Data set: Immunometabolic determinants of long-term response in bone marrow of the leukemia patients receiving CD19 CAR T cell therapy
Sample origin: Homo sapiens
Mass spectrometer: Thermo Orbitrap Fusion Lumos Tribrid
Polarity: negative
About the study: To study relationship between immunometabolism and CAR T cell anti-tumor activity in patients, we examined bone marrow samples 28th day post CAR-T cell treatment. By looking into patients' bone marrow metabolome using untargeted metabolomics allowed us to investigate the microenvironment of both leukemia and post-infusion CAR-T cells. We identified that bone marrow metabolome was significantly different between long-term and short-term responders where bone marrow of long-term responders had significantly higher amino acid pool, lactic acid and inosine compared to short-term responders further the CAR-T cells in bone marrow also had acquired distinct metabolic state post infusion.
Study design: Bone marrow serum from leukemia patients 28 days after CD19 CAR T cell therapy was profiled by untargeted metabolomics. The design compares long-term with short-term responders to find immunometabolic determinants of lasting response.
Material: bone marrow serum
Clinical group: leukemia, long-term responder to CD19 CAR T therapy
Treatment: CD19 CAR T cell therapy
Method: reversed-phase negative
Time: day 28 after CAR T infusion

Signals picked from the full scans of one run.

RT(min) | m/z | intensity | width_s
1.07 | 303.9216 | 6.6e5 | 4
1.07 | 467.9461 | 5.8e5 | 3
1.07 | 465.9493 | 4.7e5 | 3
1.07 | 409.9876 | 4.6e5 | 3
1.07 | 407.9905 | 4.3e5 | 3
1.07 | 305.9186 | 4.3e5 | 4
1.07 | 339.8983 | 3.8e5 | 4
1.07 | 350.0315 | 3.7e5 | 3
1.07 | 330.9506 | 3.7e5 | 3
1.07 | 525.9047 | 3.2e5 | 3
1.07 | 341.8950 | 2.4e5 | 3
1.07 | 469.9433 | 2.3e5 | 3
1.07 | 352.0287 | 2.2e5 | 3
1.07 | 527.9019 | 2.1e5 | 2
1.07 | 622.7420 | 2.0e5 | 3
1.07 | 643.8194 | 2.0e5 | 2
1.07 | 272.9917 | 2.0e5 | 4
1.07 | 523.9079 | 1.9e5 | 3
1.07 | 583.8639 | 1.9e5 | 3
1.07 | 585.8608 | 1.7e5 | 2
1.07 | 641.8227 | 1.7e5 | 2
1.07 | 566.7797 | 1.7e5 | 3
1.07 | 276.9604 | 1.6e5 | 4
1.08 | 195.0521 | 1.2e6 | 4
1.08 | 221.8640 | 4.8e5 | 4
1.08 | 219.8669 | 4.7e5 | 4
1.08 | 139.9848 | 3.5e5 | 3
1.08 | 217.0483 | 3.3e5 | 2
1.08 | 161.8761 | 2.5e5 | 13
1.08 | 253.0102 | 2.3e5 | 4
1.08 | 223.8611 | 2.0e5 | 2
1.08 | 245.0438 | 1.9e5 | 4
1.08 | 171.0068 | 1.8e5 | 16
1.08 | 225.0497 | 1.6e5 | 3
1.08 | 178.8587 | 1.6e5 | 5
1.08 | 143.8655 | 1.6e5 | 12
1.09 | 203.7993 | 9.8e5 | 13
1.09 | 165.0408 | 6.4e5 | 4
1.09 | 307.1155 | 2.5e5 | 3
1.09 | 258.9828 | 2.4e5 | 3
